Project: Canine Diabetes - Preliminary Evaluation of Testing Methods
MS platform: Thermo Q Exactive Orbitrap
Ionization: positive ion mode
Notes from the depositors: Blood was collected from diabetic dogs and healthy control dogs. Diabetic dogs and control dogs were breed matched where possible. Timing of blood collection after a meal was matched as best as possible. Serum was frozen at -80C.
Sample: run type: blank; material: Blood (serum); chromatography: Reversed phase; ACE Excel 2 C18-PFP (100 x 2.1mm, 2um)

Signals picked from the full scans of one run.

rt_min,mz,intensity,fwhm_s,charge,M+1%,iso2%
14.71,209.069,2.7e5,2,2,24,-
14.71,70.991,1.5e5,2,-,-,-
14.71,297.240,1.0e5,3,-,-,-
14.71,210.066,1.1e5,2,-,-,-
14.72,301.140,1.4e5,2,-,-,-
14.72,89.507,6.2e5,5,-,-,-
14.72,385.291,2.5e5,2,1,20,-
14.72,81.520,3.4e5,5,-,-,-
14.72,228.232,2.1e5,3,1,18,-
14.72,363.309,1.6e5,2,1,27,-
14.73,380.336,4.2e5,3,1,32,-
14.73,110.023,2.9e5,3,-,-,-
14.73,89.008,5.3e5,3,-,-,-
14.74,110.988,2.3e5,9,-,-,-
14.74,92.006,1.1e5,4,-,-,-
14.76,89.008,5.1e5,3,-,-,-
14.76,443.333,3.7e5,5,1,24,-
14.76,81.520,3.4e5,2,-,-,-
14.76,434.762,2.4e5,70,-,-,-
14.76,421.351,1.6e5,4,-,-,-
14.76,101.034,9.0e4,4,-,-,-
14.77,111.038,4.3e5,3,-,-,-
14.78,90.526,4.0e5,5,-,-,-
14.79,99.014,9.1e4,5,-,-,-
14.79,119.081,8.6e4,11,-,-,-
14.79,113.071,4.2e5,1,-,-,-
14.79,81.520,3.5e5,4,-,-,-
14.79,103.086,3.1e5,5,-,-,-
14.79,70.991,1.7e5,2,-,-,-
14.79,112.048,1.2e5,88,-,-,-
14.80,256.299,3.5e5,8,1,22,-
14.80,319.283,3.2e5,2,1,22,-
14.80,91.008,2.8e5,1,-,-,-
14.80,446.120,2.0e5,2,-,-,-
14.80,84.058,1.1e5,16,-,-,-
14.80,336.310,6.0e5,2,1,22,-
14.81,463.129,4.3e5,3,1,45,29
14.81,480.156,3.8e5,3,1,51,33
14.81,341.265,3.0e5,3,1,27,-
14.81,223.063,1.4e5,2,1,22,-
14.81,447.117,1.2e5,3,1,40,-
14.81,371.100,9.3e4,3,1,38,-
14.81,190.071,1.4e5,3,-,-,-
14.81,297.082,9.8e4,2,-,-,-
14.81,445.119,5.1e5,3,-,-,-
14.81,91.008,3.0e5,4,-,-,-
14.81,485.112,2.2e5,2,1,44,32
14.83,128.118,2.0e5,2,-,-,-
14.83,70.991,1.5e5,4,-,-,-
14.83,92.006,8.9e4,5,-,-,-
14.84,526.430,1.1e5,5,1,32,-
14.84,89.507,5.5e5,2,-,-,-
14.84,399.307,5.0e5,5,1,23,3
14.84,377.325,3.7e5,6,1,24,-
14.85,89.008,4.2e5,2,-,-,-
14.85,286.310,3.5e5,4,-,-,-
14.88,87.092,1.1e5,1,-,-,-
14.89,91.008,2.5e5,3,-,-,-
14.89,177.113,9.9e4,41,-,-,-
14.90,89.008,4.6e5,1,-,-,-
14.90,81.520,2.9e5,5,-,-,-
14.90,92.503,2.7e5,9,-,-,-
14.90,111.054,1.3e5,6,-,-,-
14.90,128.082,1.2e5,6,-,-,-
14.90,297.240,1.1e5,2,-,-,-
14.91,70.991,1.3e5,2,-,-,-
14.91,134.071,1.6e5,12,-,-,-
14.91,275.257,2.0e5,2,1,22,-
14.92,89.008,4.4e5,1,-,-,-
14.92,110.990,2.5e5,11,-,-,-
14.92,334.303,9.4e4,5,-,-,-
14.92,111.987,9.7e4,33,-,-,-
14.92,355.281,4.8e5,5,1,25,-
14.92,81.520,2.6e5,1,-,-,-
14.93,89.507,5.2e5,8,-,-,-
14.93,151.097,1.2e5,17,-,-,-
14.93,333.299,3.9e5,6,-,-,-
14.93,81.520,2.8e5,2,-,-,-
14.93,70.991,1.4e5,1,-,-,-
14.94,110.991,2.2e5,2,-,-,-
14.94,92.503,2.3e5,2,-,-,-
14.94,92.006,9.5e4,4,-,-,-
14.94,304.298,2.2e5,3,-,-,-
14.94,506.361,1.1e5,17,-,-,-
14.95,89.008,4.7e5,3,-,-,-
14.95,299.256,2.0e5,2,-,-,-
14.95,574.575,1.3e5,4,-,-,-
14.95,90.526,3.6e5,12,-,-,-
14.95,84.058,2.1e5,2,-,-,-
14.96,113.071,5.1e5,2,-,-,-
14.96,140.081,2.5e5,1,-,-,-
14.96,123.079,1.1e5,1,-,-,-
14.96,108.068,8.7e4,1,-,-,-
14.96,111.039,6.1e5,10,-,-,-
14.96,112.050,1.1e5,3,-,-,-
14.96,71.085,3.3e5,2,-,-,-
14.97,81.520,2.5e5,1,-,-,-
14.97,84.058,1.9e5,1,-,-,-
14.97,112.087,1.4e5,2,-,-,-
14.97,85.101,1.3e5,3,-,-,-
14.97,133.076,1.2e5,1,-,-,-
14.97,71.085,3.2e5,1,-,-,-
14.97,241.884,2.4e5,2,-,-,-
14.98,110.897,9.2e4,2,-,-,-
14.98,242.677,3.2e5,2,2,31,-
14.98,128.118,2.9e5,1,-,-,-
14.98,111.142,9.8e4,3,-,-,-
14.98,121.023,4.3e5,9,-,-,-
14.98,443.334,1.1e5,3,-,-,-
14.98,433.263,9.5e4,2,-,-,-
14.99,81.520,2.5e5,1,-,-,-
14.99,84.057,2.2e5,4,-,-,-
14.99,89.507,5.2e5,2,-,-,-
14.99,796.583,1.1e5,3,-,-,-
14.99,243.388,1.0e5,3,-,-,-
15.00,71.085,2.9e5,1,-,-,-
15.00,120.527,1.1e5,3,-,-,-
15.00,113.071,5.3e5,3,-,-,-
15.00,81.045,3.5e5,4,-,-,-
15.00,87.092,2.2e5,1,-,-,-
15.00,115.050,9.1e4,2,-,-,-
15.00,91.008,3.3e5,7,-,-,-
15.00,81.520,2.3e5,2,-,-,-
15.00,83.041,1.3e5,3,-,-,-
15.01,78.999,1.0e5,4,-,-,-
15.01,101.011,8.6e4,1,-,-,-
15.02,242.187,4.0e5,3,-,-,-
15.02,128.118,2.6e5,2,-,-,-
15.02,108.023,1.2e5,3,-,-,-
15.02,109.515,1.0e5,4,-,-,-
15.02,123.079,1.0e5,2,-,-,-
15.03,199.169,3.5e5,3,-,-,-
15.03,108.518,2.5e5,155,-,-,-
15.03,111.117,1.8e5,3,-,-,-
15.03,89.507,5.0e5,3,-,-,-
15.03,814.616,1.2e5,75,-,-,-
15.03,119.013,9.7e4,2,-,-,-
15.04,91.008,3.2e5,1,-,-,-
15.04,102.066,8.8e4,9,-,-,-
15.04,89.008,4.5e5,4,-,-,-
15.04,289.273,1.2e5,6,-,-,-
15.04,403.232,9.1e4,2,-,-,-
15.05,83.041,9.3e4,4,-,-,-
15.05,91.008,2.6e5,1,-,-,-
15.05,92.503,2.4e5,5,-,-,-
15.05,81.520,2.4e5,3,-,-,-
15.06,94.045,1.2e5,5,-,-,-
15.06,74.060,4.6e5,45,-,-,-
15.06,81.045,2.6e5,1,-,-,-
15.07,111.143,8.9e4,1,-,-,-
15.07,89.507,4.6e5,4,-,-,-
15.07,91.008,2.6e5,2,-,-,-
15.07,399.307,1.3e5,6,-,-,-
15.07,92.006,1.1e5,3,-,-,-
15.07,299.257,1.2e5,2,-,-,-
15.07,91.005,1.1e5,3,-,-,-
15.08,110.990,2.4e5,6,-,-,-
15.08,111.987,8.8e4,6,-,-,-
15.09,81.045,2.9e5,8,-,-,-
15.09,377.325,1.1e5,6,1,18,-
15.09,732.551,1.1e5,45,-,-,-
15.09,395.355,9.1e4,5,-,-,-
15.09,83.081,9.2e4,8,-,-,-
15.10,81.520,2.2e5,2,-,-,-
15.10,87.092,1.7e5,2,-,-,-
15.10,70.991,1.2e5,3,-,-,-
15.11,91.008,2.7e5,3,-,-,-
15.11,371.182,1.4e5,2,-,-,-
15.11,149.023,1.4e5,2,-,-,-
15.11,92.006,1.1e5,1,-,-,-
15.11,366.226,1.0e5,2,-,-,-
15.11,349.200,2.0e5,2,1,27,-
15.12,420.750,8.7e4,8,-,-,-
15.12,110.987,1.4e5,3,-,-,-
15.13,81.520,2.3e5,2,-,-,-
15.13,111.051,2.4e5,4,-,-,-
15.14,89.008,4.6e5,4,-,-,-
15.14,300.289,2.8e5,3,1,23,-
15.14,70.991,1.5e5,6,-,-,-
15.14,92.006,1.1e5,1,-,-,-
15.14,735.571,8.9e4,33,-,-,-
15.15,110.989,2.5e5,5,-,-,-
15.15,111.986,9.1e4,4,-,-,-
15.15,89.507,4.5e5,5,-,-,-
15.15,90.526,2.7e5,5,-,-,-
15.16,111.051,2.4e5,4,-,-,-
15.18,93.503,1.0e5,3,-,-,-
15.18,92.006,9.8e4,4,-,-,-
15.18,81.520,2.2e5,2,-,-,-
15.19,92.503,2.4e5,6,-,-,-
15.19,279.158,1.3e5,4,-,-,-
15.19,125.096,3.6e5,2,-,-,-
15.20,443.240,1.8e5,2,1,27,-
15.20,438.284,1.6e5,2,1,31,-
15.20,110.897,8.9e4,1,-,-,-
15.20,111.142,1.1e5,3,-,-,-
15.20,111.054,1.1e5,1,-,-,-
15.21,89.507,4.2e5,3,-,-,-
15.21,91.008,2.9e5,4,-,-,-
15.21,796.585,1.4e5,14,-,-,-
15.21,123.079,9.2e4,4,-,-,-
15.21,86.079,1.0e5,5,-,-,-
15.22,70.991,1.3e5,1,-,-,-
15.22,110.990,2.6e5,2,-,-,-
15.22,81.520,2.2e5,3,-,-,-
15.22,111.986,1.0e5,3,-,-,-
15.23,108.068,9.9e4,4,-,-,-
15.23,87.055,1.7e5,2,-,-,-
15.23,101.034,1.1e5,3,-,-,-
15.23,92.006,1.0e5,1,-,-,-
15.23,91.008,2.8e5,2,-,-,-
15.23,429.261,2.4e5,2,1,27,-
15.24,407.278,5.0e5,2,1,27,3
15.24,92.503,2.7e5,7,-,-,-
15.24,149.023,1.4e5,5,-,-,-
15.24,424.305,1.2e5,2,-,-,-
15.25,89.008,3.9e5,1,-,-,-
15.25,111.055,9.2e4,7,-,-,-
15.25,81.520,2.0e5,2,-,-,-
15.25,153.113,1.2e5,7,-,-,-
15.26,89.008,3.8e5,2,-,-,-
15.27,356.351,2.1e5,3,1,28,-
15.27,338.341,1.5e5,3,1,23,-
15.28,74.060,3.7e5,4,-,-,-
15.28,91.008,2.9e5,2,-,-,-
15.28,112.049,1.1e5,9,-,-,-
15.28,81.520,1.7e5,1,-,-,-
15.28,111.142,9.3e4,3,-,-,-
15.29,111.987,9.6e4,2,-,-,-
15.30,81.045,2.3e5,2,-,-,-
15.30,87.092,1.3e5,1,-,-,-
15.31,81.520,1.7e5,1,-,-,-
15.31,110.989,2.6e5,3,-,-,-
15.31,70.991,1.7e5,9,-,-,-
15.31,111.986,1.0e5,3,-,-,-
15.31,89.008,4.4e5,6,-,-,-
15.31,89.507,4.1e5,3,-,-,-
15.31,92.006,1.2e5,7,-,-,-
15.32,394.352,1.3e5,4,1,33,-
15.33,91.008,3.4e5,9,-,-,-
15.33,81.520,1.7e5,3,-,-,-
15.33,97.514,8.7e4,6,-,-,-
15.34,74.060,3.8e5,4,1,4,-
15.36,356.351,1.8e5,3,1,31,-
15.36,338.341,1.3e5,3,1,27,-
15.38,89.507,4.3e5,3,-,-,-
15.38,110.989,2.6e5,6,-,-,-
15.38,111.055,1.2e5,7,-,-,-
15.38,111.986,9.6e4,5,-,-,-
15.38,102.066,9.0e4,16,-,-,-
15.39,88.076,1.7e5,20,-,-,-
15.39,70.991,1.5e5,1,-,-,-
15.40,92.006,9.7e4,2,-,-,-
15.40,87.092,1.9e5,2,-,-,-
15.41,112.049,1.2e5,4,-,-,-
15.41,108.068,9.8e4,4,-,-,-
15.41,128.118,2.9e5,3,-,-,-
15.41,350.325,1.6e5,3,1,29,-
15.42,81.520,1.7e5,2,-,-,-
15.42,111.142,1.5e5,3,-,-,-
15.42,355.281,8.6e4,3,-,-,-
15.42,89.507,4.4e5,4,-,-,-
15.43,92.503,2.4e5,7,-,-,-
15.43,110.897,1.1e5,2,-,-,-
15.44,121.051,1.1e5,8,-,-,-
15.44,120.055,2.3e5,19,-,-,-
15.44,119.060,1.4e5,14,-,-,-
15.45,81.520,1.5e5,1,-,-,-
15.46,91.008,2.7e5,2,-,-,-
15.47,87.092,2.2e5,2,-,-,-
15.47,279.158,1.6e5,3,-,-,-
15.47,111.986,9.4e4,3,-,-,-
15.47,81.045,4.0e5,10,-,-,-
15.48,149.023,1.3e5,4,-,-,-
15.48,429.262,9.3e4,3,1,41,-
15.48,89.008,4.4e5,9,-,-,-
15.48,92.503,2.5e5,9,-,-,-
15.48,407.278,1.3e5,3,1,36,-
15.49,813.611,4.8e5,173,-,-,-
15.49,111.987,8.6e4,1,-,-,-
15.50,91.008,2.7e5,3,-,-,-
15.50,797.580,1.1e5,12,-,-,-
15.50,92.006,1.1e5,1,-,-,-
15.51,87.055,1.9e5,3,-,-,-
15.52,110.989,2.6e5,3,-,-,-
15.52,111.986,1.0e5,2,-,-,-
15.52,111.055,8.9e4,2,-,-,-
15.52,90.526,2.4e5,71,-,-,-
15.52,81.520,1.9e5,6,-,-,-
15.53,92.006,1.1e5,2,-,-,-
15.54,70.991,1.8e5,15,-,-,-
15.54,112.049,1.1e5,4,-,-,-
15.55,89.507,3.9e5,3,-,-,-
15.55,110.989,2.6e5,2,-,-,-
15.55,108.056,2.1e5,8,-,-,-
15.55,111.986,9.6e4,2,-,-,-
15.56,92.006,1.1e5,2,-,-,-
15.56,89.008,4.3e5,3,-,-,-
15.56,111.051,2.6e5,8,-,-,-
15.58,311.293,1.1e5,2,-,-,-
15.59,89.507,4.2e5,2,-,-,-
15.59,92.006,1.2e5,3,-,-,-
15.60,833.584,2.8e5,83,-,-,-
15.60,111.051,2.6e5,3,-,-,-
15.60,81.045,3.7e5,2,-,-,-
15.60,174.090,1.3e5,1,-,-,-
15.61,89.507,3.7e5,2,-,-,-
15.61,91.008,3.1e5,5,-,-,-
15.61,81.520,1.7e5,2,-,-,-
15.61,110.989,2.7e5,2,-,-,-
15.61,111.986,1.0e5,2,-,-,-
15.62,81.045,3.8e5,3,-,-,-
15.62,86.079,1.1e5,2,-,-,-
15.62,92.006,9.4e4,2,-,-,-
15.64,92.503,2.5e5,1,-,-,-
15.64,88.076,1.8e5,22,-,-,-
15.64,179.092,9.0e4,1,-,-,-
15.65,110.989,2.7e5,2,-,-,-
15.65,111.986,1.0e5,2,-,-,-
15.65,89.008,4.8e5,5,-,-,-
15.65,81.520,1.9e5,2,-,-,-
15.65,92.006,1.2e5,1,-,-,-
15.66,89.507,3.8e5,4,-,-,-
15.66,92.503,2.9e5,2,-,-,-
15.66,519.138,1.9e5,3,1,51,41
15.66,559.130,1.8e5,2,1,53,40
15.66,223.063,9.9e4,3,-,-,-
15.66,537.148,9.3e4,3,1,52,-
15.67,81.045,4.3e5,3,1,4,-
15.67,371.100,2.7e5,3,1,38,21
15.67,70.991,1.6e5,3,-,-,-
15.67,102.066,9.6e4,18,-,-,-
15.67,81.520,1.6e5,2,-,-,-
15.67,114.518,8.8e4,3,-,-,-
15.67,140.082,4.3e5,1,-,-,-
15.67,111.091,3.8e5,71,-,-,-
15.67,123.079,2.0e5,1,-,-,-
15.67,108.068,1.7e5,1,-,-,-
15.67,156.076,1.3e5,1,-,-,-
15.67,174.090,1.0e5,2,-,-,-
15.68,91.008,3.2e5,1,-,-,-
15.68,92.503,2.6e5,2,-,-,-
15.69,452.239,2.3e5,26,-,-,-
15.69,101.034,1.4e5,7,-,-,-
15.69,112.049,1.2e5,5,-,-,-
15.69,99.092,1.0e5,4,-,-,-
15.69,115.050,9.0e4,5,-,-,-
15.69,100.011,1.5e5,42,-,-,-
15.70,284.910,2.0e5,189,-,-,-
15.70,81.520,1.4e5,1,-,-,-
15.70,111.054,1.2e5,2,-,-,-
15.70,111.987,1.1e5,3,-,-,-
15.70,114.518,9.2e4,2,-,-,-
15.71,93.503,1.0e5,18,-,-,-
15.71,70.991,1.7e5,1,-,-,-
15.72,81.045,3.2e5,3,-,-,-
15.72,81.520,1.6e5,1,-,-,-
15.72,389.268,1.0e5,8,-,-,-
15.72,133.076,9.9e4,19,-,-,-
15.73,235.205,8.6e4,3,-,-,-
15.73,436.230,1.9e5,73,1,19,-
15.73,830.566,9.4e4,63,-,-,-
15.74,110.989,2.8e5,6,-,-,-
15.74,111.986,1.0e5,3,-,-,-
15.74,111.054,1.3e5,2,-,-,-
15.74,70.991,1.5e5,2,-,-,-
15.75,89.008,4.4e5,2,-,-,-
15.75,92.503,2.7e5,2,-,-,-
15.77,270.278,1.7e5,3,-,-,-
15.77,286.906,9.0e4,38,-,-,-
15.77,91.008,3.4e5,6,-,-,-
15.77,796.586,2.8e5,18,-,-,-
15.78,81.520,1.8e5,3,-,-,-
15.78,70.991,1.7e5,2,-,-,-
15.78,89.507,3.4e5,2,-,-,-
15.78,96.055,1.1e5,7,-,-,-
15.79,832.581,5.9e5,93,-,-,-
15.79,367.188,1.4e5,3,1,29,37
15.79,92.006,1.2e5,8,-,-,-
15.79,113.518,4.1e5,266,-,-,-
15.80,89.008,4.4e5,9,-,-,-
15.80,112.049,1.3e5,4,-,-,-
15.80,856.581,9.2e4,14,-,-,-
15.80,422.289,3.6e5,2,1,32,-
15.80,427.244,3.2e5,2,1,27,-
15.80,405.263,3.2e5,2,-,-,-
15.80,127.111,5.2e5,2,-,-,-
15.80,70.991,1.8e5,7,-,-,-
15.80,92.006,1.3e5,1,-,-,-
15.80,109.101,9.0e4,4,-,-,-
15.81,110.990,3.0e5,3,-,-,-
15.81,111.987,1.1e5,3,-,-,-
15.81,149.023,9.2e4,3,-,-,-
15.82,81.045,3.6e5,2,-,-,-
15.82,87.092,2.6e5,2,-,-,-
15.82,92.006,1.4e5,3,-,-,-
15.83,81.520,1.7e5,2,-,-,-
15.83,114.518,1.0e5,6,-,-,-
15.83,207.017,9.2e4,116,-,-,-
15.83,92.503,2.8e5,5,-,-,-
